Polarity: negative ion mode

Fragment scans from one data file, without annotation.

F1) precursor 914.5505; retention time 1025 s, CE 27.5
idx;m/z;Intensität
1;102.9568;268
2;112.9857;1000
3;129.9757;129
4;331.2639;272

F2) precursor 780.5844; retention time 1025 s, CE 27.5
idx;m/z;Intensität
1;61.9883;381
2;255.2331;1000
3;331.2635;419
4;332.2675;514
5;333.2730;348

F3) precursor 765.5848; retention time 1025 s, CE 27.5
idx;m/z;Intensität
1;98.3367;298
2;255.2329;1000
3;256.2358;444

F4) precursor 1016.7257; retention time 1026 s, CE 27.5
idx;m/z;Intensität
1;98.3353;425
2;112.9856;1000

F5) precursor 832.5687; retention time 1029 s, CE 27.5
idx;m/z;Intensität
1;78.9590;38
2;112.9856;254
3;168.0428;35
4;224.0687;23
5;255.2327;170
6;279.2326;43
7;280.2360;42
8;281.2160;22
9;281.2485;1000
10;281.2805;23
11;283.2640;334
12;309.2800;90

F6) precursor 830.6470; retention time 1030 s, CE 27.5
idx;m/z;Intensität
1;78.9590;80
2;168.0428;61
3;224.0686;28
4;255.2328;39
5;279.2013;29
6;279.2328;1000
7;280.2360;47
8;281.2484;30
9;283.2344;22
10;283.2641;344
11;284.2683;33
12;307.2636;29

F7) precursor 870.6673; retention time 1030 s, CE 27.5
idx;m/z;Intensität
1;61.9882;170
2;98.3372;141
3;112.9856;1000

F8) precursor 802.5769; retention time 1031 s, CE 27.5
idx;m/z;Intensität
1;78.9589;286
2;255.2330;355
3;279.2325;1000
4;283.2429;393
5;327.2327;421

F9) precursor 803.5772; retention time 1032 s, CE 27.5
idx;m/z;Intensität
1;78.9590;1000
2;168.0431;520
3;255.2328;145
4;279.2324;154
5;280.2369;128
6;281.2477;313
7;743.6014;135

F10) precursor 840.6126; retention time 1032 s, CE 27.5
idx;m/z;Intensität
1;59.0138;448
2;71.0139;453
3;89.0246;587
4;101.0244;372
5;303.2328;1000

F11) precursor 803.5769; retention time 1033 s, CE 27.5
idx;m/z;Intensität
1;78.9590;1000
2;168.0431;496
3;255.2327;190
4;279.2324;115
5;281.2494;260
6;743.6065;121

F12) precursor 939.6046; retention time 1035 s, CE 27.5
idx;m/z;Intensität
1;98.3364;122
2;112.9857;1000
3;129.9756;149

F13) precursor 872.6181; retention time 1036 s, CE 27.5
idx;m/z;Intensität
1;61.9882;690
2;112.9856;1000

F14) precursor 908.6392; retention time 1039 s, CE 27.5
idx;m/z;Intensität
1;98.3367;135
2;112.9857;1000

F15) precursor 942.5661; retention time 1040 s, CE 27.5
idx;m/z;Intensität
1;112.9857;965
2;115.9207;1000
3;129.9759;54
4;158.9754;618
5;180.9731;69

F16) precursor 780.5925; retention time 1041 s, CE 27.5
idx;m/z;Intensität
1;98.3366;144
2;255.2328;223
3;331.2639;1000

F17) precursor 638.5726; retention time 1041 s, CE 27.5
idx;m/z;Intensität
1;98.3369;813
2;592.5643;1000

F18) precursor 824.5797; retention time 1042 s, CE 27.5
idx;m/z;Intensität
1;61.9883;1000
2;281.2477;193

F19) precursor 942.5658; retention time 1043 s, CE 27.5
idx;m/z;Intensität
1;112.9857;1000
2;115.9207;273
3;129.9757;57
4;158.9754;150
5;180.9731;76

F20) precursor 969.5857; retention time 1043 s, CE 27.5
idx;m/z;Intensität
1;112.9857;1000
2;113.9890;60
3;115.9207;814
4;116.9208;150
5;158.9756;435
6;159.9760;115
7;180.9730;91

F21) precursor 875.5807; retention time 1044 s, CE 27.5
idx;m/z;Intensität
1;61.9883;1000
2;98.3336;171
3;112.9856;628
4;129.9757;587

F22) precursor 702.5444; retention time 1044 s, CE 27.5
idx;m/z;Intensität
1;98.3351;145
2;255.2327;1000

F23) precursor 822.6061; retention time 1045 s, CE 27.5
idx;m/z;Intensität
1;61.9883;967
2;102.9567;284
3;281.2485;869
4;283.2642;1000
5;305.2487;295
6;359.2953;801

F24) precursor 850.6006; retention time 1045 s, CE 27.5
idx;m/z;Intensität
1;61.9883;1000
2;98.3351;99
3;255.2330;116

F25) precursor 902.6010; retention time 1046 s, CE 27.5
idx;m/z;Intensität
1;98.3351;69
2;112.9857;1000
3;113.9889;90
4;114.9897;61

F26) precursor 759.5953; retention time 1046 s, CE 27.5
idx;m/z;Intensität
1;68.9957;344
2;98.3348;78
3;112.9856;1000

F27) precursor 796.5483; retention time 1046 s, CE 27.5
idx;m/z;Intensität
1;78.9590;634
2;168.0430;192
3;255.2327;235
4;281.2484;1000
5;283.2639;551
6;305.2484;138
7;309.2799;271
8;333.2796;693

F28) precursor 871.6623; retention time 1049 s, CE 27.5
idx;m/z;Intensität
1;61.9883;1000
2;98.3360;24
3;112.9857;159

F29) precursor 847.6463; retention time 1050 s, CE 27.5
idx;m/z;Intensität
1;61.9883;1000
2;98.3350;374
3;112.9857;470

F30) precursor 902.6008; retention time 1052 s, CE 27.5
idx;m/z;Intensität
1;98.3356;59
2;112.9856;1000
3;113.9890;67
4;114.9899;66

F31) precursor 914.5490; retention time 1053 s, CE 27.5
idx;m/z;Intensität
1;102.9568;904
2;104.9538;474
3;112.9857;1000

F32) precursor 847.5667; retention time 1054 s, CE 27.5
idx;m/z;Intensität
1;61.9883;1000
2;112.9855;258

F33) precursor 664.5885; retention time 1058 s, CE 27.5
idx;m/z;Intensität
1;98.3368;890
2;267.2326;1000

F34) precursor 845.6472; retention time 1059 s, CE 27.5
idx;m/z;Intensität
1;61.9883;1000
2;112.9856;24

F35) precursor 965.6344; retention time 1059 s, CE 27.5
idx;m/z;Intensität
1;98.3342;45
2;112.9856;1000
3;180.9728;105

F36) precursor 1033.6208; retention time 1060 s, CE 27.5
idx;m/z;Intensität
1;98.3333;127
2;112.9857;1000
3;180.9727;114

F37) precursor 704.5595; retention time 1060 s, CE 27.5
idx;m/z;Intensität
1;98.3343;128
2;255.2328;1000

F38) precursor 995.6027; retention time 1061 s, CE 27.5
idx;m/z;Intensität
1;98.3338;115
2;112.9856;1000
3;180.9724;101

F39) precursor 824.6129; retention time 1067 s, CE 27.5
idx;m/z;Intensität
1;61.9883;145
2;98.3348;62
3;115.9208;1000
4;158.9754;484

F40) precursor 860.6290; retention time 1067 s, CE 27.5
idx;m/z;Intensität
1;98.3363;532
2;112.9854;1000

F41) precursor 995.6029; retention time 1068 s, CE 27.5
idx;m/z;Intensität
1;98.3366;95
2;112.9857;1000

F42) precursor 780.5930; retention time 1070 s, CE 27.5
idx;m/z;Intensität
1;98.3352;504
2;112.9855;401
3;303.2324;956
4;333.2796;1000

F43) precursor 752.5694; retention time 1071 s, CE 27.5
idx;m/z;Intensität
1;112.9856;183
2;115.9208;1000
3;116.9208;290
4;158.9754;503
5;159.9759;157

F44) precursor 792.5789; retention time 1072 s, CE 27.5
idx;m/z;Intensität
1;112.9857;163
2;115.9207;1000
3;158.9756;548
4;248.9599;94

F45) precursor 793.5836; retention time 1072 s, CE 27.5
idx;m/z;Intensität
1;98.3340;171
2;115.9207;1000
3;116.9214;202
4;158.9752;433

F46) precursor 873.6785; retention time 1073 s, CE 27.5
idx;m/z;Intensität
1;61.9883;752
2;98.3353;96
3;112.9857;1000

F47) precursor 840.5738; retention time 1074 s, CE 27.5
idx;m/z;Intensität
1;98.3329;347
2;283.2643;436
3;309.2796;1000

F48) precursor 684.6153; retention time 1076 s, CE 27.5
idx;m/z;Intensität
1;98.3372;1000

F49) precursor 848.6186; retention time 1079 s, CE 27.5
idx;m/z;Intensität
1;61.9883;1000
2;98.3346;241
3;303.2328;479
4;365.3409;334

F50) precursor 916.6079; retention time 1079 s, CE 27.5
idx;m/z;Intensität
1;102.9568;971
2;112.9854;644
3;129.9758;1000

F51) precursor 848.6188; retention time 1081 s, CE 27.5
idx;m/z;Intensität
1;61.9883;1000
2;98.3360;243
3;303.2326;627
4;365.3420;316

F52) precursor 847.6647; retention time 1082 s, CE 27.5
idx;m/z;Intensität
1;61.9883;1000
2;98.3335;127

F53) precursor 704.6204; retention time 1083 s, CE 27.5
idx;m/z;Intensität
1;98.3355;761
2;255.2329;1000

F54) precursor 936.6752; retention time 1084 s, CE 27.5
idx;m/z;Intensität
1;98.3342;200
2;112.9857;1000

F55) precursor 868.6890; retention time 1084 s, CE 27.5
idx;m/z;Intensität
1;98.3334;1000

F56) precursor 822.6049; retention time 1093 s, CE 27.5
idx;m/z;Intensität
1;61.9882;893
2;303.2331;1000

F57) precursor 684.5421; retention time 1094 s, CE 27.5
idx;m/z;Intensität
1;61.9883;1000
2;98.3362;653

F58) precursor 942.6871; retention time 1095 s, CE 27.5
idx;m/z;Intensität
1;98.3358;51
2;112.9856;1000

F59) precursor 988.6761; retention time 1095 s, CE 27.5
idx;m/z;Intensität
1;115.9207;1000
2;158.9754;748

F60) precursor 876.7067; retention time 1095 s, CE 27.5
idx;m/z;Intensität
1;61.9882;727
2;89.0244;633
3;98.3332;562
4;112.9856;1000

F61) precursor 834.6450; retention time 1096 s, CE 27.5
idx;m/z;Intensität
1;98.3339;719
2;281.2487;895
3;282.2526;841
4;283.2635;1000

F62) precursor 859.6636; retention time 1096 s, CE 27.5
idx;m/z;Intensität
1;61.9883;1000
2;78.9590;47
3;112.9856;132
4;283.2637;54
5;307.2641;106
6;308.2680;84

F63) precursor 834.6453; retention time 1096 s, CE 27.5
idx;m/z;Intensität
1;98.3336;637
2;281.2485;965
3;282.2514;909
4;283.2630;1000

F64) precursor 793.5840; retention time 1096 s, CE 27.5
idx;m/z;Intensität
1;112.9857;278
2;115.9208;1000
3;116.9210;205
4;158.9755;529

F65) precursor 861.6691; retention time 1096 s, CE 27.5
idx;m/z;Intensität
1;61.9883;1000
2;98.3344;108

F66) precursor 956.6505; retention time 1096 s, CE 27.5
idx;m/z;Intensität
1;98.3347;73
2;115.9207;1000
3;158.9754;555

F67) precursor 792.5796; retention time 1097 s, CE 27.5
idx;m/z;Intensität
1;112.9857;384
2;115.9207;1000
3;158.9754;534
4;248.9604;208
5;316.9470;98

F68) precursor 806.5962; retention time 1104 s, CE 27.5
idx;m/z;Intensität
1;100.9336;33
2;115.9207;1000
3;158.9754;449
4;255.2328;38

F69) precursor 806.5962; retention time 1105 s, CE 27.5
idx;m/z;Intensität
1;100.9335;44
2;115.9207;1000
3;116.9283;29
4;158.9754;505
5;255.2330;48

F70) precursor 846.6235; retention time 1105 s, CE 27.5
idx;m/z;Intensität
1;61.9881;365
2;112.9857;1000

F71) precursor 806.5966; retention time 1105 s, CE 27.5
idx;m/z;Intensität
1;100.9335;25
2;115.9207;1000
3;158.9754;477
4;255.2328;66
5;283.2643;25

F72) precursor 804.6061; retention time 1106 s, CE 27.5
idx;m/z;Intensität
1;113.9263;1000
2;156.9810;465
3;255.2327;100
4;281.2486;178

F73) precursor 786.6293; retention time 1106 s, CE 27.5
idx;m/z;Intensität
1;96.9600;210
2;98.3382;195
3;139.0070;1000

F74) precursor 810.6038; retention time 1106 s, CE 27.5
idx;m/z;Intensität
1;115.9205;901
2;116.9208;787
3;117.9190;1000
